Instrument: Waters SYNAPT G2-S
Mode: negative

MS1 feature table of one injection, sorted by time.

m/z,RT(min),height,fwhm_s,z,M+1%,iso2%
477.099,2.96,3.0e3,7,-,-,-
201.113,2.96,2.5e3,5,-,-,-
372.140,2.96,1.7e3,7,-,-,-
513.061,2.96,1.4e3,4,-,-,-
183.102,2.96,8.6e2,6,-,-,-
230.997,2.96,6.7e2,17,-,-,-
230.140,2.96,5.8e2,7,-,-,-
389.142,2.96,3.7e2,9,-,-,-
303.107,2.98,3.6e3,3,1,13,-
119.050,2.98,2.5e3,5,-,-,-
307.139,2.98,2.3e3,5,-,-,-
467.055,2.98,2.0e3,5,1,29,-
346.095,2.98,1.6e3,8,1,20,-
193.050,2.98,1.6e3,7,-,-,-
440.152,2.98,1.1e3,12,-,-,-
415.142,2.98,7.5e2,8,-,-,-
341.122,2.98,7.5e2,6,-,-,-
221.085,2.98,7.0e2,7,-,-,-
501.101,2.98,2.8e2,7,-,-,-
327.142,2.98,2.7e2,7,-,-,-
416.189,3.00,2.5e3,3,-,-,-
364.178,3.00,2.5e3,10,-,-,-
256.118,3.00,1.9e3,4,-,-,-
359.132,3.00,1.8e3,4,-,-,-
153.092,3.00,1.5e3,6,-,-,-
383.130,3.00,1.2e3,3,-,-,-
424.158,3.00,9.3e2,3,-,-,-
313.164,3.00,7.0e2,6,-,-,-
257.138,3.00,5.0e2,4,-,-,-
295.012,3.00,4.2e2,11,-,-,-
301.127,3.00,3.7e2,26,-,-,-
397.111,3.00,3.3e2,19,-,-,-
416.152,3.01,3.2e3,11,-,-,-
206.081,3.01,2.5e3,4,-,-,-
427.194,3.01,2.3e3,5,1,28,-
155.107,3.01,1.8e3,10,-,-,-
491.152,3.01,1.4e3,6,-,-,-
595.125,3.01,1.2e3,8,-,-,-
225.112,3.01,7.1e2,6,-,-,-
360.148,3.01,5.5e2,11,-,-,-
193.085,3.01,4.9e2,4,-,-,-
301.060,3.01,4.7e2,5,-,-,-
431.188,3.01,3.4e2,5,-,-,-
479.106,3.01,3.0e2,13,-,-,-
339.110,3.01,2.9e2,7,-,-,-
239.089,3.03,3.9e3,5,-,-,-
318.136,3.03,2.2e3,5,-,-,-
413.142,3.03,1.3e3,4,-,-,-
319.211,3.03,1.2e3,6,-,-,-
196.061,3.03,1.2e3,6,-,-,-
203.082,3.03,1.2e3,3,-,-,-
275.023,3.03,3.9e2,14,-,-,-
463.121,3.03,3.4e2,14,-,-,-
279.043,3.03,3.1e2,14,-,-,-
338.108,3.03,3.0e2,7,-,-,-
326.159,3.03,2.9e2,14,-,-,-
301.085,3.03,2.4e2,12,-,-,-
315.142,3.03,2.4e2,12,-,-,-
253.106,3.03,2.3e2,6,-,-,-
120.045,3.05,3.2e3,4,-,-,-
397.096,3.05,1.1e3,3,-,-,-
187.097,3.05,7.4e2,4,-,-,-
227.038,3.05,6.9e2,23,-,-,-
331.138,3.05,5.2e2,13,-,-,-
577.153,3.05,3.7e2,5,-,-,-
274.005,3.05,3.4e2,11,-,-,-
129.092,3.07,1.3e3,6,-,-,-
139.040,3.07,7.0e2,29,-,-,-
215.128,3.07,4.6e2,11,-,-,-
524.209,3.07,3.0e2,9,-,-,-
397.148,3.08,4.1e3,4,1,28,-
403.158,3.08,1.7e3,6,-,-,-
287.148,3.08,1.3e3,6,-,-,-
294.096,3.08,1.2e3,4,-,-,-
387.104,3.08,1.2e3,4,-,-,-
306.993,3.08,1.2e3,39,1,15,-
435.220,3.08,1.1e3,9,-,-,-
380.172,3.08,1.1e3,10,-,-,-
305.158,3.08,9.4e2,6,-,-,-
295.128,3.08,9.3e2,7,-,-,-
461.105,3.08,8.4e2,6,-,-,-
257.082,3.08,7.2e2,4,-,-,-
216.124,3.08,6.4e2,4,-,-,-
536.123,3.08,6.2e2,8,-,-,-
515.076,3.08,5.4e2,5,-,-,-
341.087,3.08,5.0e2,11,-,-,-
231.078,3.08,5.0e2,3,-,-,-
250.108,3.08,4.4e2,7,-,-,-
401.143,3.08,3.5e2,6,-,-,-
169.122,3.08,3.2e2,6,-,-,-
189.989,3.08,3.1e2,8,-,-,-
415.194,3.08,3.0e2,13,-,-,-
305.063,3.08,2.4e2,6,-,-,-
128.108,3.10,3.9e3,5,-,-,-
199.097,3.10,3.6e3,5,-,-,-
469.072,3.10,2.5e3,6,-,-,-
258.134,3.10,1.2e3,6,-,-,-
503.077,3.10,1.1e3,5,-,-,-
300.017,3.10,1.1e3,29,-,-,-
417.160,3.10,8.7e2,8,-,-,-
240.084,3.10,8.4e2,5,-,-,-
302.054,3.10,7.6e2,6,-,-,-
342.097,3.10,6.3e2,8,-,-,-
346.131,3.10,5.5e2,9,-,-,-
150.093,3.10,4.0e2,11,-,-,-
705.195,3.10,3.9e2,9,-,-,-
330.100,3.10,3.4e2,6,-,-,-
226.017,3.10,3.0e2,18,-,-,-
333.188,3.10,2.9e2,6,-,-,-
455.091,3.10,2.8e2,6,-,-,-
829.216,3.10,2.5e2,6,-,-,-
405.116,3.12,4.4e3,4,-,-,-
308.076,3.12,4.3e3,5,-,-,-
289.164,3.12,3.1e3,7,1,14,-
332.115,3.12,2.6e3,6,1,18,-
218.084,3.12,2.0e3,5,-,-,-
240.124,3.12,1.9e3,6,-,-,-
309.100,3.12,1.6e3,12,-,-,-
365.179,3.12,1.4e3,10,-,-,-
518.162,3.12,7.6e2,5,-,-,-
503.150,3.12,6.9e2,8,-,-,-
828.219,3.12,2.7e2,17,-,-,-
197.118,3.12,2.4e2,16,-,-,-
273.006,3.15,2.1e3,32,1,18,-
375.127,3.15,1.2e3,18,-,-,-
413.142,3.15,1.1e3,5,-,-,-
283.154,3.15,1.0e3,7,-,-,-
223.061,3.15,8.3e2,7,-,-,-
373.150,3.15,7.8e2,7,-,-,-
195.066,3.15,4.9e2,6,-,-,-
379.174,3.15,4.7e2,22,-,-,-
399.164,3.16,3.7e3,7,1,19,-
211.060,3.16,2.3e3,5,1,11,-
385.185,3.16,1.9e3,3,-,-,-
307.175,3.16,1.8e3,5,-,-,-
269.100,3.16,7.4e2,5,-,-,-
124.007,3.16,5.0e2,6,-,-,-
315.178,3.16,4.7e2,9,-,-,-
411.129,3.16,3.9e2,6,-,-,-
346.156,3.16,2.3e2,6,-,-,-
404.180,3.18,3.9e3,4,1,24,-
262.111,3.18,1.9e3,5,-,-,-
307.138,3.18,1.6e3,3,-,-,-
379.210,3.18,1.5e3,4,-,-,-
489.138,3.18,1.0e3,8,-,-,-
133.069,3.18,7.2e2,3,-,-,-
209.081,3.18,4.6e2,4,-,-,-
282.097,3.18,4.4e2,13,-,-,-
265.142,3.18,3.2e2,4,-,-,-
391.194,3.18,2.9e2,13,-,-,-
539.116,3.18,2.8e2,13,-,-,-
248.092,3.20,3.5e3,4,1,17,-
358.148,3.20,2.7e3,3,-,-,-
248.005,3.20,1.1e3,38,-,-,-
408.163,3.20,1.1e3,4,-,-,-
382.188,3.20,8.1e2,4,-,-,-
447.183,3.20,6.7e2,4,-,-,-
431.189,3.20,6.3e2,5,-,-,-
547.140,3.20,6.1e2,5,-,-,-
238.107,3.20,5.2e2,4,-,-,-
205.007,3.20,3.4e2,15,-,-,-
185.118,3.20,3.4e2,7,-,-,-
828.206,3.20,3.4e2,17,-,-,-
343.137,3.20,3.3e2,11,-,-,-
427.105,3.20,2.8e2,10,-,-,-
236.092,3.21,2.2e3,6,-,-,-
383.129,3.21,1.9e3,5,-,-,-
439.157,3.21,1.8e3,4,-,-,-
171.102,3.21,1.8e3,4,-,-,-
637.135,3.21,1.7e3,9,1,31,21
276.090,3.21,1.2e3,4,-,-,-
461.140,3.21,1.0e3,4,-,-,-
273.169,3.21,6.8e2,5,-,-,-
317.159,3.21,6.6e2,7,-,-,-
162.022,3.21,6.3e2,8,-,-,-
285.169,3.21,5.2e2,11,-,-,-
311.147,3.21,3.0e2,11,-,-,-
565.116,3.21,2.9e2,27,-,-,-
380.178,3.21,2.5e2,6,-,-,-
681.197,3.21,2.5e2,4,-,-,-
217.144,3.23,2.6e3,4,-,-,-
272.053,3.23,1.7e3,4,-,-,-
417.210,3.23,1.5e3,4,1,25,-
270.007,3.23,7.8e2,8,-,-,-
389.143,3.23,5.5e2,6,-,-,-
493.131,3.23,3.8e2,8,-,-,-
471.181,3.23,3.2e2,5,-,-,-
493.090,3.23,2.6e2,8,-,-,-
429.082,3.23,2.4e2,10,-,-,-
255.052,3.23,2.4e2,6,-,-,-
202.052,3.23,2.3e2,9,-,-,-
195.114,3.25,3.9e3,4,-,-,-
359.169,3.25,2.1e3,4,-,-,-
308.152,3.25,1.4e3,11,1,18,-
239.103,3.25,1.0e3,3,-,-,-
403.158,3.25,8.4e2,11,-,-,-
306.137,3.25,8.1e2,8,-,-,-
256.028,3.25,5.9e2,5,-,-,-
348.172,3.25,5.3e2,4,-,-,-
305.112,3.25,3.7e2,12,-,-,-
361.220,3.25,3.1e2,11,-,-,-
260.093,3.25,3.0e2,7,-,-,-
167.071,3.25,2.6e2,12,-,-,-
271.154,3.27,3.7e3,4,-,-,-
385.148,3.27,1.2e3,6,-,-,-
375.127,3.27,8.1e2,7,-,-,-
346.132,3.27,4.9e2,8,-,-,-
392.137,3.27,4.0e2,8,-,-,-
247.016,3.27,2.8e2,8,-,-,-
427.156,3.27,2.5e2,9,-,-,-
267.029,3.28,4.4e3,5,1,15,-
113.024,3.28,3.8e3,5,-,-,-
435.220,3.28,2.4e3,5,1,23,-
269.044,3.28,2.3e3,6,-,-,-
467.055,3.28,1.6e3,5,-,-,-
371.095,3.28,1.4e3,5,-,-,-
508.216,3.28,1.1e3,11,1,33,-
193.034,3.28,9.4e2,6,-,-,-
511.045,3.28,8.0e2,4,-,-,-
333.153,3.28,7.9e2,6,-,-,-
389.179,3.28,7.7e2,10,-,-,-
523.141,3.28,5.9e2,6,-,-,-
301.165,3.28,5.2e2,9,-,-,-
178.050,3.28,3.5e2,19,-,-,-
160.040,3.28,2.4e2,9,-,-,-
238.072,3.30,1.9e3,4,-,-,-
607.125,3.30,1.2e3,7,1,20,-
376.141,3.30,6.3e2,6,-,-,-
525.031,3.30,4.5e2,10,-,-,-
309.102,3.30,3.7e2,10,-,-,-
638.132,3.30,3.3e2,13,-,-,-
447.218,3.30,3.3e2,8,-,-,-
359.133,3.33,3.6e3,5,-,-,-
240.123,3.33,1.6e3,9,-,-,-
258.134,3.33,1.5e3,6,-,-,-
418.205,3.33,1.1e3,5,-,-,-
407.189,3.33,9.7e2,5,-,-,-
174.956,3.33,8.2e2,8,-,-,-
287.186,3.33,4.9e2,9,-,-,-
291.180,3.33,3.7e2,10,-,-,-
299.149,3.33,3.5e2,14,-,-,-
282.138,3.33,2.5e2,16,-,-,-
223.108,3.35,2.7e3,3,-,-,-
425.178,3.35,9.5e2,7,-,-,-
186.113,3.35,8.9e2,9,-,-,-
441.079,3.35,7.8e2,6,-,-,-
107.050,3.35,6.7e2,58,-,-,-
477.102,3.35,3.1e2,5,-,-,-
322.095,3.36,3.9e3,4,1,10,-
497.066,3.36,3.1e3,3,1,28,-
383.130,3.36,2.5e3,5,1,22,-
224.092,3.36,1.4e3,6,-,-,-
115.004,3.36,9.6e2,6,-,-,-
277.001,3.36,7.9e2,5,-,-,-
336.965,3.36,7.2e2,5,-,-,-
381.056,3.36,4.1e2,4,-,-,-
230.997,3.36,3.9e2,17,-,-,-
382.190,3.36,3.3e2,7,-,-,-
356.989,3.36,2.9e2,6,-,-,-
248.091,3.38,2.2e3,4,-,-,-
499.155,3.38,1.3e3,4,-,-,-
165.056,3.38,1.1e3,12,-,-,-
545.158,3.38,8.1e2,3,-,-,-
505.166,3.38,7.7e2,6,-,-,-
597.122,3.38,6.2e2,4,-,-,-
598.118,3.38,4.7e2,13,-,-,-
336.147,3.38,4.1e2,7,-,-,-
645.211,3.40,3.3e3,5,1,32,7
461.104,3.40,3.2e3,5,-,-,-
206.082,3.40,2.9e3,4,-,-,-
113.024,3.40,1.9e3,5,-,-,-
331.138,3.40,1.0e3,5,-,-,-
193.035,3.40,8.7e2,5,-,-,-
372.164,3.40,5.3e2,4,-,-,-
279.121,3.40,4.2e2,9,-,-,-
611.155,3.40,3.6e2,5,-,-,-
604.237,3.41,1.6e3,3,-,-,-
197.081,3.41,1.5e3,4,-,-,-
505.132,3.41,1.4e3,6,1,23,-
271.154,3.41,1.4e3,6,-,-,-
626.219,3.41,1.2e3,4,-,-,-
485.108,3.41,9.3e2,4,-,-,-
515.141,3.41,9.3e2,4,-,-,-
195.102,3.41,7.4e2,6,-,-,-
388.177,3.41,6.8e2,9,-,-,-
335.170,3.41,5.2e2,3,-,-,-
360.142,3.41,3.0e2,12,-,-,-
364.103,3.41,3.0e2,8,-,-,-
367.175,3.41,2.5e2,8,-,-,-
373.146,3.41,2.4e2,10,-,-,-
435.220,3.43,1.7e3,8,-,-,-
795.365,3.43,1.4e3,4,1,47,-
321.154,3.43,1.2e3,5,-,-,-
459.090,3.43,9.4e2,4,-,-,-
200.128,3.43,8.1e2,4,-,-,-
237.113,3.43,7.6e2,4,-,-,-
441.173,3.43,7.0e2,12,-,-,-
137.097,3.43,6.9e2,4,-,-,-
349.200,3.43,6.3e2,4,-,-,-
269.138,3.43,5.3e2,5,-,-,-
449.199,3.43,5.3e2,6,-,-,-
271.063,3.43,5.0e2,16,-,-,-
443.144,3.43,3.4e2,4,-,-,-
257.139,3.43,2.4e2,9,-,-,-
628.136,3.43,2.3e2,24,-,-,-
347.169,3.45,4.2e3,6,1,19,-
185.082,3.45,1.8e3,5,-,-,-
647.226,3.45,1.1e3,4,-,-,-
507.147,3.45,1.0e3,7,1,19,-
517.154,3.45,9.1e2,6,-,-,-
478.077,3.45,4.7e2,6,-,-,-
487.125,3.45,4.5e2,6,-,-,-
189.002,3.45,4.2e2,9,-,-,-
261.007,3.45,4.0e2,16,-,-,-
247.154,3.47,4.5e3,5,1,11,-
455.185,3.47,3.7e3,7,1,23,-
327.106,3.47,2.5e3,7,-,-,-
797.385,3.47,2.1e3,7,1,41,-
186.113,3.47,2.0e3,5,-,-,-
628.235,3.47,1.4e3,8,1,39,-
244.082,3.47,1.3e3,6,-,-,-
245.139,3.47,9.4e2,10,-,-,-
264.123,3.47,9.3e2,5,-,-,-
282.134,3.47,9.1e2,7,-,-,-
236.092,3.47,4.0e2,7,-,-,-
443.187,3.47,3.4e2,14,-,-,-
378.082,3.47,3.2e2,9,-,-,-
281.139,3.47,3.1e2,23,-,-,-
637.136,3.47,2.8e2,24,-,-,-
523.175,3.47,2.4e2,7,-,-,-
533.162,3.48,2.7e3,5,-,-,-
489.099,3.48,2.2e3,5,-,-,-
265.144,3.48,2.2e3,5,-,-,-
407.095,3.48,2.0e3,4,-,-,-
319.138,3.48,1.1e3,4,-,-,-
377.194,3.48,1.0e3,9,1,36,-
200.093,3.48,8.9e2,5,-,-,-
285.040,3.48,5.6e2,6,-,-,-
283.153,3.48,5.2e2,9,-,-,-
285.134,3.48,4.2e2,7,-,-,-
378.148,3.48,4.0e2,7,-,-,-
352.045,3.48,3.0e2,20,-,-,-
417.174,3.48,2.7e2,13,-,-,-
273.076,3.51,2.4e3,8,-,-,-
606.252,3.51,1.7e3,7,1,37,-
207.064,3.51,1.6e3,5,-,-,-
461.069,3.51,6.9e2,8,-,-,-
248.095,3.51,4.8e2,21,-,-,-
301.164,3.51,4.7e2,11,-,-,-
387.161,3.51,4.0e2,16,-,-,-
390.177,3.51,2.9e2,9,-,-,-
141.092,3.53,2.8e3,5,-,-,-
218.049,3.53,1.5e3,15,-,-,-
508.218,3.53,1.2e3,8,1,37,-
256.155,3.53,1.2e3,5,-,-,-
365.085,3.53,1.1e3,7,-,-,-
317.195,3.53,6.0e2,9,-,-,-
333.190,3.53,4.6e2,6,-,-,-
187.097,3.53,4.2e2,11,-,-,-
318.138,3.53,2.8e2,7,-,-,-
171.066,3.53,2.8e2,9,-,-,-
127.076,3.53,2.8e2,14,-,-,-
479.106,3.53,2.5e2,18,-,-,-
595.124,3.53,2.3e2,15,-,-,-
491.114,3.55,1.4e3,7,-,-,-
467.054,3.55,8.5e2,4,-,-,-
261.134,3.55,8.2e2,4,-,-,-
431.150,3.55,7.3e2,3,-,-,-
333.154,3.55,6.4e2,7,-,-,-
257.011,3.55,3.1e2,12,-,-,-
217.107,3.55,3.0e2,8,-,-,-
132.048,3.55,2.9e2,12,-,-,-
502.014,3.55,2.9e2,13,-,-,-
139.113,3.55,2.9e2,8,-,-,-
691.111,3.55,2.7e2,22,-,-,-
380.172,3.56,1.9e3,6,1,18,-
217.144,3.56,1.6e3,4,-,-,-
240.123,3.56,1.3e3,4,-,-,-
197.081,3.56,5.1e2,9,-,-,-
316.128,3.56,5.0e2,5,-,-,-
518.160,3.56,3.9e2,6,-,-,-
577.111,3.56,2.9e2,28,-,-,-
361.022,3.56,2.4e2,10,-,-,-
321.154,3.58,2.3e3,7,1,14,-
371.078,3.58,1.8e3,4,-,-,-
469.071,3.58,1.7e3,4,1,33,-
651.150,3.58,1.1e3,4,1,27,-
389.144,3.58,6.5e2,6,-,-,-
339.053,3.58,6.2e2,11,-,-,-
259.116,3.58,5.4e2,6,-,-,-
309.145,3.60,2.1e3,5,-,-,-
231.123,3.60,1.0e3,5,-,-,-
417.209,3.60,6.6e2,12,-,-,-
392.180,3.60,5.2e2,5,-,-,-
374.171,3.60,2.9e2,5,-,-,-
413.142,3.61,1.4e3,5,-,-,-
439.157,3.61,4.3e2,6,-,-,-
223.095,3.61,3.7e2,13,-,-,-
362.166,3.61,3.4e2,9,-,-,-
431.096,3.61,3.3e2,8,-,-,-
